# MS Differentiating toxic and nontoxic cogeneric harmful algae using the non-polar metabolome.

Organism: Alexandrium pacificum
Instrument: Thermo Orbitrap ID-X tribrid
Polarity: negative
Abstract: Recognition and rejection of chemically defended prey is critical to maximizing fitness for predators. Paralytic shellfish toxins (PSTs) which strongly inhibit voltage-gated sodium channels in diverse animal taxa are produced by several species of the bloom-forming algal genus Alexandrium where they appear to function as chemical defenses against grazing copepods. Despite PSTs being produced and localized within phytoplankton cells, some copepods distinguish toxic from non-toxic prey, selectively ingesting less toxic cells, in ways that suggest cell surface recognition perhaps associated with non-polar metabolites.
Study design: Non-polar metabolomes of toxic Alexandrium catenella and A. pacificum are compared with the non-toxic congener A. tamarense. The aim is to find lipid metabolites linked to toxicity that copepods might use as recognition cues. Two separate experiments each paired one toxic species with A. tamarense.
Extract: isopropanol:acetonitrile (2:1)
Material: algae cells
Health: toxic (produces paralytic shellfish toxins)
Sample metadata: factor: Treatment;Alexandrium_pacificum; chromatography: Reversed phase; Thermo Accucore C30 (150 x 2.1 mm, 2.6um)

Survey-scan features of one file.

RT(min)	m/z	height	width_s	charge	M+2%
3.08	715.456	2.5e5	3	-	-
3.08	818.505	1.7e5	3	-	-
3.08	792.473	1.6e5	4	1	-
3.08	816.481	1.6e5	3	1	-
3.08	927.617	1.5e5	4	-	-
3.08	654.451	1.4e5	7	-	-
3.08	656.466	1.3e5	4	-	-
3.08	802.548	1.3e5	3	-	-
3.08	679.434	1.2e5	3	-	-
3.08	891.657	1.1e5	3	-	-
3.08	766.514	1.0e5	2	-	-
3.09	159.975	4.2e5	4	-	-
3.09	479.448	3.3e5	3	1	-
3.09	612.430	3.0e5	3	-	-
3.09	613.433	2.2e5	2	-	-
3.09	934.013	1.6e5	3	1	-
3.09	641.463	1.6e5	4	-	-
3.09	535.757	1.5e5	4	-	-
3.09	554.487	1.3e5	12	-	-
3.09	387.026	1.1e5	26	-	-
3.09	693.567	1.1e5	11	-	-
3.09	502.355	1.0e5	3	-	-
3.09	643.039	1.0e5	5	-	-
3.09	268.986	1.0e5	9	-	-
3.10	384.189	6.1e5	3	1	-
3.10	509.459	5.8e5	5	1	-
3.10	672.497	5.8e5	4	1	25
3.10	678.495	3.3e5	6	1	-
3.10	855.595	3.3e5	4	1	-
3.10	381.195	2.7e5	3	-	-
3.10	373.010	2.4e5	8	-	-
3.10	664.451	2.2e5	5	-	-
3.10	702.472	1.8e5	4	-	-
3.10	231.932	1.5e5	9	-	-
3.10	367.241	1.5e5	3	-	-
3.10	481.463	1.5e5	3	-	-
3.10	156.981	1.4e5	4	-	-
3.10	930.476	1.3e5	3	-	-
3.10	568.502	1.3e5	4	-	-
3.10	814.531	1.1e5	5	-	-
3.10	692.443	1.1e5	7	-	-
3.10	649.541	1.1e5	10	-	-
3.10	194.989	1.0e5	8	-	-
3.11	471.400	3.3e5	4	1	-
3.11	283.265	2.7e5	5	-	-
3.11	1543.056	2.2e5	3	1	90
3.11	648.484	2.0e5	4	-	-
3.11	760.455	1.6e5	3	-	-
3.11	567.462	1.5e5	4	-	-
3.11	792.514	1.4e5	6	-	-
3.11	699.516	1.4e5	3	-	-
3.11	672.461	1.3e5	3	-	-
3.11	549.490	1.2e5	9	-	-
3.11	1212.916	1.1e5	12	-	-
3.12	790.548	6.5e5	4	1	-
3.12	788.486	4.9e5	3	-	-
3.12	796.504	3.9e5	4	1	-
3.12	896.517	2.9e5	3	1	-
3.12	1253.773	2.5e5	3	1	35
3.12	673.468	2.2e5	10	-	-
3.12	1024.463	1.7e5	4	-	-
3.12	791.511	1.6e5	8	-	-
3.12	953.494	1.6e5	2	-	-
3.12	704.459	1.5e5	6	-	-
3.12	730.475	1.4e5	6	-	-
3.12	242.987	1.3e5	7	-	-
3.12	867.507	1.2e5	3	1	-
3.12	977.487	1.2e5	6	-	-
3.12	749.569	1.1e5	4	-	-
3.13	778.457	1.4e5	2	-	-
3.13	1673.098	1.4e5	3	1	-
3.14	662.446	7.0e5	4	1	-
3.14	839.564	5.6e5	7	-	-
3.14	763.389	4.1e5	2	-	-
3.14	930.537	1.5e5	4	1	-
3.14	975.609	1.5e5	5	-	-
3.15	813.483	7.1e5	4	1	-
3.15	866.579	6.9e5	4	1	18
3.15	1055.595	3.4e5	4	1	-
3.15	703.456	2.9e5	6	-	-
3.15	729.472	2.3e5	6	-	-
3.15	1031.596	2.3e5	4	1	-
3.15	791.501	1.6e5	6	-	-
3.15	768.527	1.3e5	5	-	-
3.15	920.647	1.1e5	4	-	-
3.15	174.827	1.1e5	3	-	-
3.15	170.833	6.9e5	4	-	-
3.15	172.830	3.6e5	4	-	-
3.15	767.479	2.1e5	4	-	-
3.15	541.370	1.7e5	3	-	-
3.15	729.516	1.2e5	4	-	-
3.15	455.354	1.1e5	3	-	-
3.16	199.805	3.1e5	3	-	-
3.16	840.568	2.2e5	8	-	-
3.16	495.370	1.9e5	3	1	-
3.16	692.422	1.6e5	4	1	-
3.16	696.542	1.5e5	7	2	-
3.16	634.469	1.4e5	4	-	-
3.16	665.573	1.1e5	4	-	-
3.16	933.498	1.1e5	5	-	-
3.17	197.808	6.6e5	3	-	-
3.17	649.411	6.5e5	4	1	-
3.17	641.478	5.7e5	3	1	-
3.17	1527.943	5.3e5	3	1	58
3.17	593.515	4.8e5	9	1	-
3.17	741.495	4.3e5	6	1	15
3.17	168.836	3.4e5	3	-	-
3.17	680.511	2.6e5	4	-	-
3.17	955.564	2.6e5	4	1	-
3.17	1583.982	2.0e5	2	1	46
3.17	733.574	2.0e5	3	1	-
3.17	950.529	1.7e5	3	1	-
3.17	688.474	1.3e5	11	-	-
3.17	411.384	1.3e5	5	-	-
3.17	1550.928	1.2e5	3	-	-
3.17	766.547	1.2e5	4	-	-
3.17	899.443	1.1e5	3	-	-
3.17	863.498	1.0e5	8	-	-
3.18	195.811	5.4e5	3	-	-
3.18	728.459	3.3e5	4	1	-
3.18	439.380	2.3e5	5	1	-
3.18	172.832	1.7e5	4	-	-
3.18	887.532	1.6e5	3	1	-
3.18	577.483	1.5e5	4	-	-
3.18	911.586	1.3e5	4	-	-
3.19	665.463	6.2e5	5	1	16
3.19	1535.981	5.9e5	3	1	38
3.19	485.433	1.5e5	4	-	-
3.19	1591.028	1.1e5	2	-	-
3.20	981.580	3.8e5	4	1	27
3.20	600.430	3.4e5	6	1	-
3.20	807.482	3.4e5	3	1	36
3.20	1143.633	3.0e5	4	1	23
3.20	877.216	2.1e5	3	1	40
3.20	931.489	2.1e5	3	1	-
3.20	479.411	1.6e5	12	1	-
3.20	1762.072	1.6e5	3	1	-
3.21	1111.589	2.1e5	4	1	27
3.21	638.446	1.6e5	4	1	-
3.21	1635.064	1.5e5	3	1	89
3.21	734.483	1.4e5	2	-	-
3.21	997.591	1.2e5	5	1	-
3.22	885.499	6.0e5	4	1	14
3.22	1086.536	4.4e5	4	1	-
3.22	772.558	2.2e5	4	1	-
3.22	1689.108	2.1e5	4	1	101
3.22	1033.573	1.2e5	3	1	-
3.23	1915.199	3.6e5	3	1	63
3.23	906.567	2.7e5	4	1	32
3.23	1065.271	2.4e5	3	1	-
3.23	766.484	1.3e5	4	-	-
3.23	978.563	1.3e5	3	2	-
3.23	768.482	1.1e5	4	1	-
3.24	1788.192	7.2e5	3	1	84
3.24	984.582	5.8e5	4	1	21
3.24	828.548	4.8e5	4	1	-
3.24	731.558	2.7e5	5	1	-
3.24	849.549	1.8e5	5	1	-
3.25	931.564	3.8e5	4	1	19
3.25	751.467	2.5e5	4	1	-
3.25	754.464	1.6e5	5	1	-
3.25	459.327	1.3e5	4	1	-
3.26	992.563	2.1e5	5	1	-
3.26	788.486	2.1e5	4	-	-
3.26	877.493	1.3e5	5	-	-
3.26	808.520	1.0e5	3	-	-
3.26	739.479	1.0e5	7	1	-
3.26	818.496	5.2e5	3	1	12
3.26	1688.161	3.9e5	3	1	66
3.26	740.532	3.5e5	6	1	-
3.26	753.472	3.1e5	5	-	-
3.26	662.464	1.5e5	4	-	-
3.26	959.720	1.2e5	5	1	-
3.27	786.499	1.7e5	3	-	-
3.27	756.529	1.2e5	4	-	-
3.27	566.523	1.1e5	8	-	-
3.27	723.542	1.1e5	4	-	-
3.28	839.499	7.2e5	6	1	10
3.28	935.514	6.8e5	5	1	-
3.28	691.455	5.9e5	5	1	-
3.28	686.477	4.4e5	7	1	-
3.28	569.421	3.9e5	4	1	-
3.28	806.535	2.4e5	5	1	33
3.28	523.474	1.9e5	8	1	-
3.28	932.692	1.3e5	7	-	-
3.29	1588.129	5.6e5	3	1	61
3.29	1639.092	3.2e5	3	1	70
3.29	651.557	2.3e5	6	-	-
3.29	873.515	1.6e5	4	1	-
3.29	757.574	1.4e5	7	1	-
3.29	749.521	1.3e5	3	-	-
3.29	715.479	1.2e5	11	-	-
3.29	493.463	1.2e5	4	-	-
3.30	743.510	3.8e5	4	1	-
3.30	705.471	2.0e5	6	-	-
3.30	523.438	1.8e5	4	1	-
3.30	649.468	1.3e5	9	1	-
3.30	754.475	1.3e5	6	-	-
3.31	884.551	6.8e5	4	1	20
3.31	716.532	5.3e5	4	1	-
